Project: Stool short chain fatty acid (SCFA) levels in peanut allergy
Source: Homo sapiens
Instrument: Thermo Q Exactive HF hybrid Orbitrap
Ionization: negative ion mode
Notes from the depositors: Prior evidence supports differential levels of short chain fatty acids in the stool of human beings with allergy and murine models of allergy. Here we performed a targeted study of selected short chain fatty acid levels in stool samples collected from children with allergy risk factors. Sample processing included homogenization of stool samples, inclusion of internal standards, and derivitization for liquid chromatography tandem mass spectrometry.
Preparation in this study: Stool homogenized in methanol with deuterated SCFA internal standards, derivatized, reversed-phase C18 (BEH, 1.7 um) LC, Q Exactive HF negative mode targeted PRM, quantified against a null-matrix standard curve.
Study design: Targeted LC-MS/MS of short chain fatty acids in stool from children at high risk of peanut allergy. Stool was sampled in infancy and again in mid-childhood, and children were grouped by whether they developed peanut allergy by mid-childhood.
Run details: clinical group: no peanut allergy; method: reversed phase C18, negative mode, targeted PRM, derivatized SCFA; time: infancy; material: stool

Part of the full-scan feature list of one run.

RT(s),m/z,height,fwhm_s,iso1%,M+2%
634,362.1728,6.7e3,3,-,-
634,339.9117,6.3e3,6,-,-
634,292.8708,5.5e3,11,-,-
635,457.1850,1.7e4,3,-,-
635,339.9105,6.2e3,3,-,-
635,432.1531,3.1e4,3,17,-
635,437.1449,1.6e4,3,24,-
635,199.8989,6.7e3,16,-,-
635,252.8836,5.4e3,8,-,-
636,405.1341,1.8e4,3,21,42
636,171.9464,5.6e3,5,-,-
636,440.1638,7.3e3,3,-,-
636,272.9445,5.5e3,34,-,-
636,270.0888,1.8e4,2,-,-
636,174.9154,1.4e4,6,-,-
636,435.1719,1.0e4,4,-,-
636,291.2007,5.8e3,17,-,-
636,305.1187,2.2e4,2,23,-
636,493.2251,1.1e4,4,-,-
636,408.1530,7.0e3,4,-,-
637,313.1159,1.6e4,3,-,-
637,286.0967,1.0e4,3,-,-
637,366.8878,5.1e3,8,-,-
637,283.1013,1.6e4,5,-,-
637,198.9221,5.2e3,3,-,-
637,453.9271,5.2e3,32,-,-
637,379.8214,5.1e3,10,-,-
637,271.9022,5.0e3,9,-,-
637,290.1977,2.0e4,9,-,-
637,174.9964,2.0e4,18,-,-
637,345.8646,5.7e3,6,-,-
638,297.0475,1.5e4,3,-,-
638,315.0583,1.5e4,3,-,-
638,475.1983,7.7e3,2,-,-
638,311.8522,5.7e3,41,-,-
638,334.9117,5.4e3,8,-,-
638,207.9758,5.1e3,8,-,-
638,285.2075,5.1e3,9,-,-
638,228.1322,6.2e3,3,-,-
638,339.9114,7.5e3,4,-,-
639,166.9259,5.1e3,6,-,-
639,298.0967,1.3e4,3,-,-
639,329.2338,8.0e3,5,-,-
639,325.1158,1.8e4,2,-,-
640,347.1002,1.7e4,3,-,-
640,320.0811,1.0e4,3,-,-
640,339.9103,6.4e3,6,-,-
640,342.9480,5.9e3,50,-,-
640,300.0937,5.0e3,2,-,-
640,186.9138,5.2e3,24,-,-
640,237.9076,5.1e3,4,-,-
641,257.8194,5.0e3,7,-,-
641,321.1207,6.0e3,2,-,-
641,275.1154,1.1e4,3,-,-
641,300.9195,5.5e3,16,-,-
642,323.9008,5.4e3,31,-,-
642,489.8717,5.1e3,41,-,-
642,152.0219,6.2e3,3,-,-
643,209.9211,6.1e3,4,-,-
643,208.0725,3.3e4,3,-,-
643,255.1513,1.9e4,3,-,-
643,174.9138,1.8e4,10,-,-
643,235.8610,1.3e4,7,-,-
643,180.9290,8.8e3,13,-,-
643,218.0569,7.5e3,3,-,-
643,352.8726,5.6e3,47,-,-
644,365.1409,3.1e4,18,-,-
644,433.1285,8.9e3,14,-,-
644,185.0063,5.2e3,5,-,-
644,199.8985,5.4e3,4,-,-
644,333.8953,7.7e3,42,-,-
645,313.1159,1.8e4,3,-,-
645,286.0968,1.4e4,3,-,-
645,422.1843,1.1e4,3,-,-
645,199.8981,6.4e3,10,-,-
645,370.1606,5.6e3,3,-,-
645,296.1255,5.3e3,2,-,-
645,205.9356,3.0e4,4,-,-
645,251.1172,5.2e3,2,-,-
646,299.1491,1.3e4,17,-,-
646,315.1816,1.3e4,3,-,-
646,256.9374,5.0e3,2,-,-
646,416.1663,8.2e3,3,-,-
646,437.1053,6.1e3,2,-,-
646,336.1935,5.6e3,3,-,-
646,466.8746,5.4e3,6,-,-
646,403.1186,6.8e3,2,-,-
647,367.1417,2.7e4,3,19,-
647,436.1019,2.0e4,3,-,-
647,430.1375,1.5e4,2,-,-
647,242.8750,9.7e3,12,-,-
647,366.1441,6.6e3,18,-,-
647,436.2461,5.7e3,2,-,-
647,215.0097,2.1e4,2,-,-
647,329.2339,6.1e3,4,-,-
648,326.1342,9.9e3,3,-,-
648,372.1398,1.6e4,3,-,-
648,482.2053,1.4e4,3,-,-
649,389.1303,8.3e3,3,-,-
649,171.0194,5.5e3,5,-,-
649,257.8194,5.1e3,10,-,-
649,344.9795,5.1e3,5,-,-
649,239.0149,5.1e3,15,-,-
649,174.9146,1.9e4,3,-,-
649,483.3336,1.6e4,3,34,-
649,186.9138,5.4e3,13,-,-
649,255.8223,5.3e3,14,-,-
650,266.9481,1.0e4,3,-,-
650,188.0348,8.9e3,5,-,-
650,343.0800,1.6e4,3,-,-
650,341.0643,5.8e3,2,-,-
650,194.9054,5.5e3,4,-,-
651,272.0448,1.0e4,3,-,-
651,323.9934,5.7e3,2,-,-
651,308.1257,5.0e3,2,-,-
651,174.9149,1.6e4,1,-,-
651,187.1335,1.6e4,4,-,-
651,237.9449,1.1e4,3,-,-
651,299.0636,8.9e3,2,-,-
651,221.9499,6.1e3,3,-,-
651,180.9297,7.5e3,2,-,-
652,351.1244,1.3e4,3,-,-
652,305.1188,1.0e4,3,-,-
652,324.8592,5.6e3,14,-,-
652,341.1298,3.5e4,3,13,-
652,303.1466,2.2e4,3,21,-
652,314.1110,2.1e4,3,-,-
652,356.2296,1.3e4,3,-,-
652,366.8879,5.6e3,4,-,-
653,174.9970,1.8e4,6,-,-
653,181.0163,8.8e3,6,-,-
653,316.1079,8.2e3,3,-,-
653,235.9911,1.2e4,6,-,-
653,243.0119,5.4e3,6,-,-
653,358.2452,2.1e4,3,17,-
653,239.1289,5.2e3,8,-,-
653,201.9320,5.2e3,21,-,-
653,482.2053,5.1e3,2,-,-
654,300.9196,5.2e3,13,-,-
654,338.1111,1.8e4,3,-,-
654,311.0921,9.8e3,3,-,-
654,481.0429,6.6e3,3,-,-
655,333.1301,5.2e3,2,-,-
655,265.1424,1.9e4,3,-,-
655,333.1367,7.5e3,4,-,-
656,349.1886,8.4e3,3,-,-
656,308.1255,1.2e4,2,-,-
657,431.2406,8.1e3,3,-,-
657,297.0475,6.1e3,2,-,-
657,315.0582,5.9e3,1,-,-
658,269.0532,1.5e4,3,-,-
